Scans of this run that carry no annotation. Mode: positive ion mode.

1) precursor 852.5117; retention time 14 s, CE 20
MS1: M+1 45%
852.511 999
836.697 6

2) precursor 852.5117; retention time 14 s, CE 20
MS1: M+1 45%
852.511 999

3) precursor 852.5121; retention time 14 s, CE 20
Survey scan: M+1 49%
852.510 999
852.402 12

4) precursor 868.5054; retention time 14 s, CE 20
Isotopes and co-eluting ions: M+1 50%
868.508 999
852.060 6
769.139 6

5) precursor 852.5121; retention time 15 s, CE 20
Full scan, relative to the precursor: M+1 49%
852.508 999

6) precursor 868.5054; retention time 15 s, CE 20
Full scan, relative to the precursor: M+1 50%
868.505 999
867.526 5

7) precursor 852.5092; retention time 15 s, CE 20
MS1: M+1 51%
852.509 999
836.189 13
121.066 7

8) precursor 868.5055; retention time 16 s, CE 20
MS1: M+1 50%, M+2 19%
868.510 999
850.413 8
753.446 5
261.085 6

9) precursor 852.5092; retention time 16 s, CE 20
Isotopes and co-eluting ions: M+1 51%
852.511 999
836.281 6

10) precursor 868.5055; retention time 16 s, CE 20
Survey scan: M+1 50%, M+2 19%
868.508 999
862.463 6
607.479 5

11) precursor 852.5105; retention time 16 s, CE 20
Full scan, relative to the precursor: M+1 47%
852.511 999
745.475 5

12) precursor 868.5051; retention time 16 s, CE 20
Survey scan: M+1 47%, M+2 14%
868.506 999
866.488 6
853.187 7

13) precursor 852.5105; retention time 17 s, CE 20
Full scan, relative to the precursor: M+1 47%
852.511 999
200.035 10

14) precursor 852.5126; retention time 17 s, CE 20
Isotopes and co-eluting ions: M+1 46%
852.511 999
693.115 5

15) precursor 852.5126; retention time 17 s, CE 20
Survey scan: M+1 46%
852.511 999
829.966 17
707.412 9

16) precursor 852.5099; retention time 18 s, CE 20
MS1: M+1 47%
852.508 999
852.401 5
852.323 11

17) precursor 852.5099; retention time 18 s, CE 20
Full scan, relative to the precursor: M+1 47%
852.509 999
852.437 41

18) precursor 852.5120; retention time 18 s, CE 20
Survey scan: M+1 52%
852.511 999

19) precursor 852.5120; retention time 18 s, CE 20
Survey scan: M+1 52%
852.511 999
739.631 22

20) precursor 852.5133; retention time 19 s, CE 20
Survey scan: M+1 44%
852.511 999
837.718 6
680.867 14

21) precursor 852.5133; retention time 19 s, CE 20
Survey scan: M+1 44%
852.510 999
754.959 6

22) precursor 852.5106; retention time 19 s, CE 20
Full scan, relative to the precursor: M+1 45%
852.516 999
837.839 7
389.137 6

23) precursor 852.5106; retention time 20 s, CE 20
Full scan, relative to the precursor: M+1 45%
852.510 999
439.469 7

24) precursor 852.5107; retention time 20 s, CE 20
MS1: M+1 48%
852.515 999
852.435 21
852.371 18

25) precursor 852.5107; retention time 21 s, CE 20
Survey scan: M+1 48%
852.517 999
695.168 8
641.570 5
546.506 6
385.272 19

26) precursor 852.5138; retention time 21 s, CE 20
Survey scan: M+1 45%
852.511 999
850.871 6
738.330 6
629.738 7
555.902 6
529.497 12
495.111 6
286.948 10

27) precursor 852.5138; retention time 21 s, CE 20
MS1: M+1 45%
852.516 999
847.494 7
821.012 8
768.748 44
657.635 8
624.531 10
623.430 10
514.157 12
500.687 10

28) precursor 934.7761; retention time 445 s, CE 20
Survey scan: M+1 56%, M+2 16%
934.771 999
875.719 233
590.322 106
393.701 380
277.227 497

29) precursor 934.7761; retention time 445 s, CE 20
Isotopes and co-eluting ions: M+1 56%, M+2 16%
934.788 782
355.085 999

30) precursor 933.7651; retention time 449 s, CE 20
843.636 999

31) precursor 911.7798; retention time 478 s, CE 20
615.504 909
301.940 999

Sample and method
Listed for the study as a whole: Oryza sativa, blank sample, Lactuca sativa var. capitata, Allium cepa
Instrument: Waters Xevo G2 Q-Tof
This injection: cultivar: Danshaku; organism: Solanum tuberosum; tissue: tuber
Title: Food lipidomics for 155 agricultural plant products
Repository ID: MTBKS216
